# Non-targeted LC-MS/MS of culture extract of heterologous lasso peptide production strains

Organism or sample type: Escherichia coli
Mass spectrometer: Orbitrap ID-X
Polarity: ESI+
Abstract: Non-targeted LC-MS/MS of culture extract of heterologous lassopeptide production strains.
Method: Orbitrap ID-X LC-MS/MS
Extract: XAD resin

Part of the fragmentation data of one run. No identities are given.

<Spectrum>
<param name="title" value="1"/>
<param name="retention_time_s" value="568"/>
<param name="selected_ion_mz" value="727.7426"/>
<mz>85.0661 87.0454 87.0636 89.0610 90.0644 101.0613 102.0692 103.0770 109.0770 117.0929 124.0826 127.0774 129.0931 131.0724 131.0906 133.0882 147.1040 173.1205 177.1154 191.1313 221.1426 235.1585</mz>
<intensity>6 36 6 100 4 18 6 7 4 5 3 3 8 5 3 57 9 3 19 7 4 3</intensity>
</Spectrum>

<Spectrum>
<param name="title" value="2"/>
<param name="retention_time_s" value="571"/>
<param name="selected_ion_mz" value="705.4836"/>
<mz>81.0711 85.0660 87.0453 87.0635 89.0610 90.0644 95.0868 101.0612 102.0690 103.0769 109.0769 117.0928 129.0931 131.0724 133.0881 147.1040 173.1202 177.1153 191.1313 235.1586 563.5165 564.5184</mz>
<intensity>8 7 37 6 100 4 8 24 5 11 5 4 11 4 57 14 3 15 9 5 4 75</intensity>
</Spectrum>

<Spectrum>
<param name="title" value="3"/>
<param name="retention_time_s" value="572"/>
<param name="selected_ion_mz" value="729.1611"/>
<mz>85.0660 87.0453 87.0635 87.0816 89.0610 90.0644 101.0612 102.0691 103.0769 115.0771 117.0927 124.0824 127.0774 129.0931 131.0725 131.0907 133.0881 147.1041 173.1202 177.1153 191.1313 235.1589</mz>
<intensity>9 38 5 3 100 4 21 4 12 3 5 3 3 10 7 3 55 11 4 14 6 3</intensity>
</Spectrum>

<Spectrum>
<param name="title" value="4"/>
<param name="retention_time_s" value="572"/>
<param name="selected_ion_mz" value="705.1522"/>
<mz>81.0715 83.0872 85.0665 87.0391 87.0458 87.0640 89.0546 89.0615 95.0876 101.0618 103.0775 109.0777 117.0936 129.0939 133.0888 147.1049 173.1216 177.1163 191.1324 235.1598 563.5182 564.5222</mz>
<intensity>9 5 8 6 36 6 16 100 8 26 12 6 5 11 55 17 6 15 10 4 20 66</intensity>
</Spectrum>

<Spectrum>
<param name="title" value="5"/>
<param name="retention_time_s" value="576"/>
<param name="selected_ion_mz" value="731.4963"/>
<mz>85.0660 87.0453 87.0635 89.0609 90.0644 101.0612 102.0690 103.0769 109.0770 115.0771 117.0928 124.0826 129.0930 131.0725 133.0880 134.0915 147.1039 173.1203 177.1153 191.1310 235.1587 590.5333</mz>
<intensity>6 36 5 100 5 19 5 8 4 4 7 3 9 4 55 4 9 4 16 7 3 4</intensity>
</Spectrum>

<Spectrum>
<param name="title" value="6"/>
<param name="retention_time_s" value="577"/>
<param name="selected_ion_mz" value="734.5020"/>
<mz>85.0667 87.0391 87.0458 87.0641 89.0546 89.0615 101.0618 102.0696 103.0775 115.0777 117.0831 117.0936 118.0971 129.0938 133.0888 147.1049 173.1215 175.1372 176.1405 177.1161 191.1321 233.1816</mz>
<intensity>5 6 39 6 16 100 25 6 10 9 5 30 8 10 52 11 5 11 5 16 8 5</intensity>
</Spectrum>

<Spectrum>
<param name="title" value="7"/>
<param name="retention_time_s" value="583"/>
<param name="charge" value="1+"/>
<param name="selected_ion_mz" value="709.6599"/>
<mz>91.0543 92.0577 240.2688 241.2721 242.2757 332.3311 333.3343 334.3379</mz>
<intensity>12 4 7 7 2 56 100 46</intensity>
</Spectrum>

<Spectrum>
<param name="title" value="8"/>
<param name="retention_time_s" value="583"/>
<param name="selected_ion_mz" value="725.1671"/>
<mz>85.0655 87.0453 87.0632 89.0609 90.0642 101.0613 103.0766 117.0919 129.0928 133.0881 147.1033 177.1154 191.1312 325.0559 332.3368 398.3040</mz>
<intensity>6 41 8 100 6 18 13 5 7 52 10 11 6 4 18 5</intensity>
</Spectrum>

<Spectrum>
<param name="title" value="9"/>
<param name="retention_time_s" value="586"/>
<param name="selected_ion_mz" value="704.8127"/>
<mz>81.0710 83.0867 85.1024 89.0609 93.0712 95.0868 97.1026 109.1027 121.1030 123.1187 133.0879 135.1189 137.1346 149.1349 233.2308 294.2851 313.2797 325.2802 563.3580 563.4058 563.5145 564.5176</mz>
<intensity>11 6 2 5 2 16 4 7 4 3 2 5 2 2 2 5 3 2 3 3 100 4</intensity>
</Spectrum>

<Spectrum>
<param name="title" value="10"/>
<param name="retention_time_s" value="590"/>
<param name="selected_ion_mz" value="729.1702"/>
<mz>85.0660 87.0453 87.0635 87.0816 89.0609 94.0714 101.0612 103.0769 109.0769 115.0771 117.0926 127.0772 129.0930 131.1086 133.0880 147.1039 173.1203 177.1152 191.1311 205.1470 235.1585 249.1743</mz>
<intensity>8 38 7 4 100 4 26 15 5 4 6 3 12 3 52 17 4 12 11 5 4 3</intensity>
</Spectrum>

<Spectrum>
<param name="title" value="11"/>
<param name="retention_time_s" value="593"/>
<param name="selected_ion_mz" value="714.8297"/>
<mz>85.0660 87.0453 87.0636 87.0817 89.0610 90.0645 94.0716 101.0612 103.0769 109.0770 115.0772 117.0928 129.0930 131.1089 133.0881 143.1091 147.1040 173.1205 177.1154 191.1313 205.1471 235.1585</mz>
<intensity>10 35 7 4 100 4 4 26 15 4 4 6 10 4 50 4 18 3 13 10 5 4</intensity>
</Spectrum>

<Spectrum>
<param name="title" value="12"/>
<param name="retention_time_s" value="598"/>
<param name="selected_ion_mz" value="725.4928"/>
<mz>85.1030 87.0392 87.0459 89.0546 89.0616 102.0697 117.0936 124.0834 131.0731 132.1049 133.0889 146.0972 155.1025 176.1324 177.1163 194.1434 199.1302 220.1600 221.1441 264.1873 283.1826 308.2148</mz>
<intensity>9 6 35 16 100 18 15 12 5 14 71 6 11 20 47 8 16 20 21 14 6 9</intensity>
</Spectrum>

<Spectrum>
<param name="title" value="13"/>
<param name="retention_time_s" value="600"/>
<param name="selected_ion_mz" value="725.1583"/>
<mz>83.0503 87.0453 89.0610 101.0612 102.0690 117.0927 124.0826 131.0723 132.1039 133.0881 146.0961 155.1017 175.0997 176.1313 177.1153 199.1287 220.1584 221.1425 243.1564 265.1703 283.1803 353.2238</mz>
<intensity>7 36 100 14 21 12 12 5 4 72 6 14 3 7 42 17 5 21 5 5 5 4</intensity>
</Spectrum>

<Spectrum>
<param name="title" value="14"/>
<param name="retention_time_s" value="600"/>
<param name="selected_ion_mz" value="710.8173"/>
<mz>85.1024 87.0453 88.0769 89.0610 90.0640 102.0692 114.0931 115.0770 117.0929 124.0825 132.1040 133.0881 146.0961 155.1017 176.1312 177.1154 199.1291 220.1585 221.1427 264.1854 265.1680 308.2130</mz>
<intensity>14 38 6 100 4 19 7 5 17 10 20 72 7 11 40 48 14 28 19 19 6 12</intensity>
</Spectrum>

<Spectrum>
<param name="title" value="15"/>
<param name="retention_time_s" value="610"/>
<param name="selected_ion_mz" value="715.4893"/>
<mz>87.0391 87.0458 89.0546 89.0615 101.0618 102.0697 103.0776 115.0780 117.0935 124.0834 131.0731 133.0888 146.0971 155.1025 176.1325 177.1162 199.1301 221.1438 243.1576 265.1713 283.1825 309.1985</mz>
<intensity>5 33 16 100 5 20 5 5 15 13 6 74 6 16 5 45 18 23 5 4 6 4</intensity>
</Spectrum>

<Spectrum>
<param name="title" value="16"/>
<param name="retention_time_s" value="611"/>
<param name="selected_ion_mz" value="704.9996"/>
<mz>81.0711 83.0867 85.1024 87.0454 89.0610 93.0713 95.0869 97.1027 102.0691 109.1029 121.1031 123.1188 133.0881 135.1190 177.1154 199.1290 294.2851 313.2800 563.3577 563.4062 563.5152 564.5189</mz>
<intensity>14 8 3 7 22 3 16 5 3 8 4 3 15 5 6 3 5 3 3 3 100 30</intensity>
</Spectrum>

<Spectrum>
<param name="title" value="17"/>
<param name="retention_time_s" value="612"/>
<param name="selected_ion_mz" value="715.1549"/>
<mz>87.0453 89.0610 101.0611 102.0690 103.0769 113.0614 115.0771 117.0928 124.0826 131.0724 133.0881 146.0961 155.1016 168.1097 176.1312 177.1153 199.1288 221.1425 243.1562 265.1704 309.1958 353.2235</mz>
<intensity>34 100 4 21 5 4 5 15 13 6 73 7 15 4 4 46 18 24 6 4 4 5</intensity>
</Spectrum>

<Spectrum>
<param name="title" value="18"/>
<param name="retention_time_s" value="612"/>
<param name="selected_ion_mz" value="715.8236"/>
<mz>87.0453 89.0610 95.0868 102.0691 105.0715 117.0927 121.0666 124.0827 131.0726 131.0879 133.0881 146.0959 147.0829 149.0986 155.1016 177.1153 199.1289 221.1423 225.1317 269.1590 373.2245 575.5150</mz>
<intensity>26 100 5 15 51 10 12 7 4 5 72 5 19 5 7 29 7 12 21 5 5 40</intensity>
</Spectrum>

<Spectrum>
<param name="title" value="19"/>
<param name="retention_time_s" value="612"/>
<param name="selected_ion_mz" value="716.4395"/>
<mz>83.0867 87.0453 89.0610 93.0712 95.0869 97.1026 105.0715 109.1028 121.0667 121.1030 133.0881 135.1189 147.0829 149.0986 149.1351 177.1153 225.1317 294.2851 325.2802 373.2243 575.4077 575.5151</mz>
<intensity>6 5 28 4 13 4 33 6 8 7 19 7 14 4 4 5 13 5 5 4 3 100</intensity>
</Spectrum>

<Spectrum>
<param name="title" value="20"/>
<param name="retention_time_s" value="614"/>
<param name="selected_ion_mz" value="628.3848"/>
<mz>80.0553 87.0450 89.0607 102.0687 105.0711 117.0924 121.0663 131.0719 131.0873 133.0876 147.0824 149.0980 165.0932 177.1146 221.1418 225.1308 269.1577 283.1795 373.2222 403.2394 415.2609 507.3028</mz>
<intensity>5 19 100 4 57 5 17 4 4 68 15 5 6 22 6 15 6 4 4 7 8 8</intensity>
</Spectrum>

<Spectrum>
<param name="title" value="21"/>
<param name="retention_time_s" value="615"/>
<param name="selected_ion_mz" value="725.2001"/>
<mz>85.1024 87.0453 88.0768 89.0610 101.0608 102.0687 103.0770 114.0932 115.0771 117.0928 132.1040 133.0880 147.1040 175.1350 176.1312 177.1152 194.1417 220.1585 233.1790 264.1857 308.2126 352.2393</mz>
<intensity>31 49 9 100 7 8 9 16 8 22 29 54 9 7 91 24 10 58 9 36 18 8</intensity>
</Spectrum>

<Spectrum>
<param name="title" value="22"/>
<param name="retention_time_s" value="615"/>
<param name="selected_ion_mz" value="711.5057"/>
<mz>85.0659 87.0454 89.0611 101.0613 103.0770 115.1137 117.0928 129.0931 131.0725 131.1089 132.1040 133.0882 145.1249 147.1041 173.1568 176.1315 177.1154 191.1313 205.1474 220.1587 235.1582 264.1854</mz>
<intensity>3 21 100 14 11 6 8 5 3 7 3 48 3 14 10 9 13 10 3 5 4 3</intensity>
</Spectrum>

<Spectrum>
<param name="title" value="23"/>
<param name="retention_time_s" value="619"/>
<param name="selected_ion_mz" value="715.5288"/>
<mz>85.1024 87.0453 88.0769 89.0609 99.1183 114.0930 115.0770 117.0928 132.1040 133.0879 175.1360 176.1311 177.1149 177.1340 194.1419 220.1584 233.1793 238.1694 264.1855 308.2126 352.2414 575.5141</mz>
<intensity>32 24 11 61 13 19 20 69 33 27 22 100 14 7 12 66 15 7 42 22 8 14</intensity>
</Spectrum>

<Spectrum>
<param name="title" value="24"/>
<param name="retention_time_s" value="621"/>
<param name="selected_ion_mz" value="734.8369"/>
<mz>85.1023 87.0453 89.0609 90.0643 102.0690 115.0771 117.0928 124.0825 131.0722 132.1041 133.0880 134.0914 146.0960 155.1016 176.1310 177.1152 199.1289 220.1584 221.1424 243.1555 264.1853 353.2247</mz>
<intensity>5 34 100 7 19 6 15 11 5 5 75 7 5 14 16 42 14 12 21 4 8 4</intensity>
</Spectrum>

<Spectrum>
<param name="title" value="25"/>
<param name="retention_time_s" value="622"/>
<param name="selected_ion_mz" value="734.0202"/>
<mz>87.0453 89.0609 90.0643 101.0612 102.0690 115.0771 117.0927 124.0825 131.0724 133.0880 134.0914 146.0961 155.1016 175.0996 177.1152 199.1288 221.1424 243.1560 265.1698 283.1809 309.1967 353.2238</mz>
<intensity>27 100 4 3 13 4 12 9 6 75 4 5 11 4 33 19 13 5 3 4 5 3</intensity>
</Spectrum>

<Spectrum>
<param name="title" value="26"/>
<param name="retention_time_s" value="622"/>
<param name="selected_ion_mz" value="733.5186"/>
<mz>87.0392 87.0459 89.0546 89.0616 102.0698 117.0936 124.0835 131.0733 133.0762 133.0889 146.0972 155.1026 175.1007 177.1164 199.1302 221.1440 243.1577 265.1715 283.1826 309.1988 353.2260 397.2545</mz>
<intensity>4 25 16 100 13 11 8 5 10 78 4 13 4 36 24 13 6 4 6 6 4 4</intensity>
</Spectrum>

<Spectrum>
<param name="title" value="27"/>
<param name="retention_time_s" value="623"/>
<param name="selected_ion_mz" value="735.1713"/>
<mz>85.0659 87.0454 89.0611 90.0645 102.0692 103.0769 117.0928 124.0826 133.0882 134.0915 155.1015 175.0987 175.1355 176.1314 177.1154 178.1183 199.1291 220.1585 221.1425 243.1537 563.5143 594.5209</mz>
<intensity>4 34 100 9 18 4 12 12 72 11 10 4 4 9 30 6 14 8 15 5 13 5</intensity>
</Spectrum>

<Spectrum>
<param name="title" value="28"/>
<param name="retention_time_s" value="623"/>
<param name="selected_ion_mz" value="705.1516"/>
<mz>81.0710 83.0867 85.1024 87.0452 89.0609 95.0868 96.0902 97.1025 102.0690 109.1027 117.0927 121.1030 123.1187 133.0879 135.1189 177.1151 199.1288 221.1425 294.2851 563.5146 564.3624 564.5181</mz>
<intensity>11 6 3 6 18 14 3 4 3 7 3 4 3 15 4 8 3 4 3 32 3 100</intensity>
</Spectrum>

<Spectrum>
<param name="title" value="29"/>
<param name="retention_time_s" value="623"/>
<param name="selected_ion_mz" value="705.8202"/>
<mz>81.0710 83.0867 85.1024 87.0453 89.0609 95.0868 96.0904 97.1026 102.0691 109.1027 117.0926 121.1031 123.1191 133.0880 135.1188 177.1153 221.1423 295.2889 563.5153 564.3657 564.5184 565.5193</mz>
<intensity>11 8 2 7 20 15 3 4 5 6 3 3 3 17 4 9 4 3 8 3 100 3</intensity>
</Spectrum>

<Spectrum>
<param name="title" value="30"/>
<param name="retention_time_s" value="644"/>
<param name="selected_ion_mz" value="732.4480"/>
<mz>87.0453 89.0610 103.0405 105.0715 117.0928 121.0667 131.0724 133.0881 165.0940 175.0996 177.1154 221.1424 225.1317 251.1478 269.1592 329.1966 373.2237 403.2412 503.3167 507.3055 547.3438 611.3706</mz>
<intensity>14 100 3 31 5 5 4 68 2 3 15 4 4 3 4 3 2 3 2 8 20 4</intensity>
</Spectrum>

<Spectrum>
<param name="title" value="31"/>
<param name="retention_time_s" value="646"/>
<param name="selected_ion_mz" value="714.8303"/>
<mz>87.0453 89.0610 90.0644 99.0820 102.0691 103.0769 115.0772 117.0929 124.0826 131.0724 133.0881 134.0915 146.0962 155.1016 175.1358 177.1154 199.1288 221.1426 233.1791 243.1565 265.1701 353.2246</mz>
<intensity>35 100 5 4 21 6 9 17 15 6 76 4 6 14 5 41 18 25 6 6 5 4</intensity>
</Spectrum>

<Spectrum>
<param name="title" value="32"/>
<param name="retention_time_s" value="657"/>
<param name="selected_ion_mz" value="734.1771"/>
<mz>87.0391 87.0458 89.0546 89.0615 90.0651 101.0617 102.0697 103.0776 117.0936 124.0834 131.0733 133.0763 133.0888 134.0922 146.0968 155.1027 177.1163 199.1301 221.1438 243.1593 309.1986 593.5312</mz>
<intensity>4 27 16 100 5 4 15 10 12 10 5 10 73 6 4 9 39 15 17 4 5 7</intensity>
</Spectrum>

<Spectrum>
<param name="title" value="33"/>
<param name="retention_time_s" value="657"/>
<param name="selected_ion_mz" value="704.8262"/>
<mz>81.0710 83.0867 85.1024 87.0453 89.0610 93.0712 95.0869 97.1026 109.1028 121.1030 123.1187 133.0881 135.1189 149.1350 177.1152 294.2852 313.2801 325.2802 563.3577 563.4058 563.5148 564.5181</mz>
<intensity>11 6 2 2 7 2 14 4 7 4 3 6 4 2 3 4 3 2 3 3 100 4</intensity>
</Spectrum>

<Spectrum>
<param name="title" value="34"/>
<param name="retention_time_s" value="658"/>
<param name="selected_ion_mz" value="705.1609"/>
<mz>81.0710 83.0867 85.1024 87.0453 89.0610 93.0713 95.0869 96.0903 97.1026 107.0872 109.1028 121.1032 123.1187 133.0881 135.1190 177.1153 294.2852 295.2878 313.2803 563.5150 564.3626 564.5186</mz>
<intensity>10 6 2 2 8 2 13 2 4 2 6 3 3 7 4 3 3 2 2 24 3 100</intensity>
</Spectrum>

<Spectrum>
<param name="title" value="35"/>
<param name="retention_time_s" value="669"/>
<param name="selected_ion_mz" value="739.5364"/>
<mz>87.0453 89.0610 101.0612 103.0769 115.0771 115.1135 117.0928 120.9680 131.0723 133.0881 147.1040 161.1199 164.0111 173.1566 177.1153 191.1312 205.1474 233.1791 283.1811 323.2133 576.5176 598.5010</mz>
<intensity>22 100 14 19 5 10 15 7 4 49 14 4 11 15 17 5 5 4 5 7 4 5</intensity>
</Spectrum>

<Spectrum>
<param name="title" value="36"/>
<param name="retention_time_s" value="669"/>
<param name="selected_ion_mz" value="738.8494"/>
<mz>87.0453 89.0610 90.0642 101.0613 102.0690 103.0769 115.0770 117.0928 120.9680 124.0828 133.0881 147.1039 155.1015 164.0111 175.1349 177.1152 199.1290 221.1425 243.1546 283.1802 575.5173 597.4955</mz>
<intensity>33 100 4 6 12 12 7 14 20 7 75 7 9 32 5 40 10 15 4 5 14 11</intensity>
</Spectrum>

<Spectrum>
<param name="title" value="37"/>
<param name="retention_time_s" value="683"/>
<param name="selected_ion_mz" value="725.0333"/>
<mz>87.0453 89.0609 90.0643 97.0661 101.0612 103.0768 115.0771 115.1137 117.0928 131.0724 133.0880 147.1039 173.1565 175.1358 177.1152 178.1189 195.1261 233.1792 235.1585 253.1690 293.2012 351.2447</mz>
<intensity>10 100 5 2 4 4 5 3 10 4 24 4 4 4 25 3 3 7 10 2 3 3</intensity>
</Spectrum>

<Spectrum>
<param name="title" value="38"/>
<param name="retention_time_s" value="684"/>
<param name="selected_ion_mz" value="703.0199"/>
<mz>87.0453 89.0610 90.0644 101.0611 103.0769 115.0771 117.0928 131.0723 133.0880 134.0914 175.0989 175.1359 177.1153 191.1312 221.1424 233.1788 249.1739 283.1799 309.1978 459.2879 503.3159 504.3197</mz>
<intensity>11 100 3 2 2 2 5 3 92 6 1 2 9 6 2 3 3 1 1 2 12 4</intensity>
</Spectrum>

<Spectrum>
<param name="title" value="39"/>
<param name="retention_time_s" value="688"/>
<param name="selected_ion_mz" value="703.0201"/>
<mz>87.0395 87.0459 89.0546 89.0616 90.0651 101.0618 103.0777 117.0936 131.0730 133.0763 133.0889 134.0925 147.1049 173.1581 175.1361 177.1162 191.1325 221.1440 249.1739 265.1711 503.3194 504.3235</mz>
<intensity>2 11 16 100 3 2 3 5 3 10 74 4 2 2 2 11 3 3 2 2 15 4</intensity>
</Spectrum>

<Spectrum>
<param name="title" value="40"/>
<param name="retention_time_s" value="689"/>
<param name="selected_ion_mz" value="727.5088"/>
<mz>83.0867 89.0610 95.0869 97.1027 109.1028 117.0929 120.9681 121.1031 133.0880 135.1191 146.0002 163.9870 164.0111 165.0145 427.2311 428.2347 563.5142 564.5189 585.4980 586.5007 604.5123 684.4791</mz>
<intensity>4 6 8 2 4 2 59 2 3 3 4 3 100 7 3 3 3 44 3 41 2 18</intensity>
</Spectrum>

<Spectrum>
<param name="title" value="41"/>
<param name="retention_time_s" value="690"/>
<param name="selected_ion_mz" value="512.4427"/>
<mz>71.0854 81.0695 87.0436 89.0593 97.0641 99.0801 101.0961 115.0750 116.0792 117.0906 131.0701 133.0855 157.1219 158.1258 177.1120 195.1212 221.1385 233.1742 239.1490 283.1758 327.1560 327.2015</mz>
<intensity>2 2 4 100 2 5 1 7 1 5 1 65 6 2 13 2 3 2 5 4 1 50</intensity>
</Spectrum>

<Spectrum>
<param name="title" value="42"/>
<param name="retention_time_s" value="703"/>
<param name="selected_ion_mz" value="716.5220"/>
<mz>83.0868 87.0454 89.0611 93.0713 95.0870 97.1028 109.1030 121.1032 131.0726 133.0882 135.1191 149.1353 177.1155 221.1427 233.2312 251.2418 294.2856 325.2806 459.2903 503.3169 575.4081 575.5159</mz>
<intensity>5 11 100 3 10 3 4 5 3 66 6 3 15 5 2 3 4 3 2 28 3 77</intensity>
</Spectrum>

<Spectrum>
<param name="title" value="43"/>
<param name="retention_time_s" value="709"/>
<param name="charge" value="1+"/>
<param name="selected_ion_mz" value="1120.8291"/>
<mz>115.0752 117.0909 157.1222 159.1380 175.1328 215.1642 233.1750 273.2059 291.2179 367.2692 1120.8265</mz>
<intensity>52 11 100 4 8 9 8 2 3 1 22</intensity>
</Spectrum>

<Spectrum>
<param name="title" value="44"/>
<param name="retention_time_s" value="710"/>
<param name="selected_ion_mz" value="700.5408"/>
<mz>81.0708 87.0454 89.0610 97.0662 97.1025 99.0819 101.0976 105.0019 115.0772 115.1135 117.0928 133.0882 157.1249 159.1410 173.1567 175.1360 231.1998 233.1791 249.2090 291.2229 349.2636 459.2863</mz>
<intensity>5 20 28 9 6 14 10 12 23 38 100 16 5 5 94 31 7 33 4 9 5 4</intensity>
</Spectrum>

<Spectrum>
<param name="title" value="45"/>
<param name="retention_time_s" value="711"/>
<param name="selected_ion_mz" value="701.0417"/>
<mz>87.0452 89.0609 97.0660 99.0818 101.0975 105.0022 115.0769 115.1134 117.0927 118.0955 133.0881 157.1239 173.1564 174.1601 175.1357 231.1982 233.1789 234.1810 291.2227 349.2632 407.3063 459.2915</mz>
<intensity>17 20 9 12 12 9 24 38 100 6 15 4 91 10 24 6 25 4 9 4 6 4</intensity>
</Spectrum>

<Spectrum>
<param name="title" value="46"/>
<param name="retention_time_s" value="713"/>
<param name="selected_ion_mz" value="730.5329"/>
<mz>83.0868 87.0454 89.0610 95.0869 97.1028 102.0692 103.0770 107.0873 109.1028 115.0772 117.0929 121.1031 131.0725 133.0881 135.1191 149.1352 175.1362 177.1149 233.1793 294.2838 503.3199 589.5311</mz>
<intensity>8 9 30 16 6 4 21 4 8 8 18 9 63 13 6 5 8 4 8 4 4 100</intensity>
</Spectrum>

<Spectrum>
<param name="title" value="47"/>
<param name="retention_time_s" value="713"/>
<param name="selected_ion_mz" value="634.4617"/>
<mz>81.0699 87.0437 89.0594 99.0801 113.0593 114.0627 115.0750 117.0906 131.0698 133.0855 157.1223 171.1014 175.1325 177.1117 195.1223 221.1372 233.1749 239.1487 634.4576</mz>
<intensity>1 3 13 2 100 2 4 7 2 9 2 1 3 2 1 1 4 7 28</intensity>
</Spectrum>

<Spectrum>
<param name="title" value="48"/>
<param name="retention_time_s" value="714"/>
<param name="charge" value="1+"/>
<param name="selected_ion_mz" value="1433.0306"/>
<mz>164.0081 165.0117 166.0128 563.5034 564.5065 565.5102 566.5113 575.5051 576.5061 585.4865 586.4878 587.4924 588.4948 683.4597 684.4640 685.4710 686.4612 726.5029 727.5070 728.5088 729.5120 748.4836</mz>
<intensity>78 7 5 42 27 17 7 10 8 19 34 23 5 11 17 19 8 43 100 94 33 5</intensity>
</Spectrum>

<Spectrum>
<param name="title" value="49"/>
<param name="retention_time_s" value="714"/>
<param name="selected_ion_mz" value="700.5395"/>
<mz>81.0709 87.0453 89.0610 97.0662 97.1026 99.0819 101.0976 105.0020 115.0771 115.1135 117.0927 133.0879 157.1239 159.1393 173.1566 174.1596 175.1358 231.1995 233.1792 291.2224 349.2643 407.3083</mz>
<intensity>5 16 26 9 8 8 13 24 26 42 98 15 4 4 100 5 32 10 35 10 5 4</intensity>
</Spectrum>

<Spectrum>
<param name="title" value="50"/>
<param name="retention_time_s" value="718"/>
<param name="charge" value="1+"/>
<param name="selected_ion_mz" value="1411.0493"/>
<mz>123.1165 135.1164 136.1195 137.1322 149.1327 233.2275 294.2791 295.2828 313.2752 325.2758 326.2770 563.5029 564.5062 565.5096 566.5121 587.5480 588.5515 589.5513 704.5206 705.5237 706.5265 707.5231</mz>
<intensity>2 3 1 1 1 1 3 3 1 1 1 54 100 79 26 5 4 2 1 2 2 2</intensity>
</Spectrum>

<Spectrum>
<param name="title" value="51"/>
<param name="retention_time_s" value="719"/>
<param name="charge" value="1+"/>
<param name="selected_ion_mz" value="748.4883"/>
<mz>87.0453 89.0610 90.0643 124.9395 133.0880 134.0914 142.9503 167.9826 176.9956 177.1153 185.9936 226.0260 301.2174 313.2173 415.2308 427.2311 437.2131 449.2131 480.2554 492.2557 549.3489 705.4573</mz>
<intensity>8 50 8 19 31 8 6 100 10 6 39 8 31 16 34 62 17 28 18 51 6 13</intensity>
</Spectrum>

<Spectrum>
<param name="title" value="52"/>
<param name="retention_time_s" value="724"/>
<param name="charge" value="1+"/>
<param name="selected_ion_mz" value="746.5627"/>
<mz>87.0453 89.0609 95.0869 101.0612 103.0769 117.0928 131.0724 133.0880 161.1199 175.0993 177.1152 221.1424 265.1699 283.1811 309.1971 327.2076 371.2351 459.2896 503.3172 547.3434 604.5487 605.5532</mz>
<intensity>12 100 2 2 3 4 4 64 1 3 14 4 2 2 2 1 1 2 2 21 1 8</intensity>
</Spectrum>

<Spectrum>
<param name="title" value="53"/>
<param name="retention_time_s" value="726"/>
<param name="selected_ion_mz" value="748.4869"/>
<mz>87.0453 89.0610 90.0644 103.0769 124.9395 133.0881 134.0914 142.9503 167.9826 176.9954 185.9937 226.0260 301.2177 313.2175 415.2311 427.2313 437.2138 449.2130 480.2558 492.2557 549.3518 705.4578</mz>
<intensity>9 48 8 16 17 27 7 7 100 10 38 8 28 17 34 62 15 31 19 47 7 13</intensity>
</Spectrum>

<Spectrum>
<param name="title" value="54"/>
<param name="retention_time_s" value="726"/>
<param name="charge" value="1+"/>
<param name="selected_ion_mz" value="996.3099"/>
<mz>149.0449 223.0639 225.0434 268.9793 281.0520 282.0525 285.0103 286.0109 299.0624 300.0631 341.0185 342.0191 355.0702 356.0708 359.0287 360.0290 371.1020 372.1031 429.0900 430.0905 445.1214 446.1225</mz>
<intensity>18 13 12 14 21 8 44 16 43 15 18 10 100 59 52 25 30 17 25 21 8 6</intensity>
</Spectrum>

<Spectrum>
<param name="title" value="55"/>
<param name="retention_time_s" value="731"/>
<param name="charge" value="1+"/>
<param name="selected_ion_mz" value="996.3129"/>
<mz>149.0447 167.0552 221.0844 223.0637 225.0430 227.0224 268.9786 281.0515 285.0099 299.0620 303.0206 324.9869 341.0180 342.9970 344.9763 355.0695 359.0281 371.1012 373.0808 415.0380 429.0887 445.1199</mz>
<intensity>13 5 3 10 10 3 14 18 41 38 4 3 17 3 4 100 50 27 4 4 25 8</intensity>
</Spectrum>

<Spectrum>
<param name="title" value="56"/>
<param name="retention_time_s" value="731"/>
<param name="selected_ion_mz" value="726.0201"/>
<mz>87.0452 95.0868 109.1028 115.0771 117.0928 120.9680 164.0111 175.1360 197.0843 233.1788 313.2049 331.2151 389.2593 427.2306 447.3016 505.3451 563.3926 563.5148 585.4969 621.4305 679.4722 683.4750</mz>
<intensity>4 9 5 7 18 52 100 8 7 7 5 5 13 5 14 10 10 49 47 7 4 21</intensity>
</Spectrum>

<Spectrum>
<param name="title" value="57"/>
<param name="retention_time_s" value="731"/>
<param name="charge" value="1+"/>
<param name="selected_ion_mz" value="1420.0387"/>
<mz>123.1167 135.1170 137.1330 149.1331 164.0086 233.2265 239.2361 251.2364 294.2795 313.2729 325.2737 535.4702 563.5031 564.5073 575.5032 585.4855 603.5378 704.5221 715.5093 716.5165 726.5035 727.5045</mz>
<intensity>2 5 1 2 6 2 1 3 5 2 4 2 100 10 89 3 2 2 2 2 8 5</intensity>
</Spectrum>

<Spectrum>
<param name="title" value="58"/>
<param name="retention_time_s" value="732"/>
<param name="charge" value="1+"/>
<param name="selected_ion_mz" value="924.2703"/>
<mz>149.0448 167.0558 223.0634 225.0429 268.9783 281.0516 282.0534 285.0099 286.0107 299.0620 300.0621 341.0191 342.0170 355.0698 356.0701 359.0282 360.0287 371.1020 372.1029 429.0898 430.0889 445.1200</mz>
<intensity>17 7 20 17 11 23 9 45 17 42 21 18 8 100 68 48 31 27 17 30 25 8</intensity>
</Spectrum>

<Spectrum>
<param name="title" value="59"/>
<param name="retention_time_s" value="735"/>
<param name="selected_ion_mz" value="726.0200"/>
<mz>87.0458 95.0875 115.0777 117.0936 120.9577 120.9687 164.0120 175.1372 197.0856 233.1807 313.2071 331.2175 389.2615 427.2340 447.3050 505.3479 563.3953 563.5184 585.5013 621.4337 679.4756 683.4800</mz>
<intensity>5 8 7 16 7 52 100 7 9 6 6 6 21 5 21 16 12 45 45 10 6 20</intensity>
</Spectrum>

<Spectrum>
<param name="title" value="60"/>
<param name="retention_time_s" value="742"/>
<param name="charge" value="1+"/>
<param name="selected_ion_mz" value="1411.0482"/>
<mz>123.1167 124.1194 135.1164 136.1200 149.1321 234.2290 294.2791 295.2841 313.2737 314.2758 325.2722 563.5032 564.5065 565.4050 565.5097 566.5121 705.5244 706.5298 707.5230 1014.5040 1242.8860</mz>
<intensity>1 1 2 1 1 1 3 2 1 1 1 54 100 2 78 26 3 2 1 1 1</intensity>
</Spectrum>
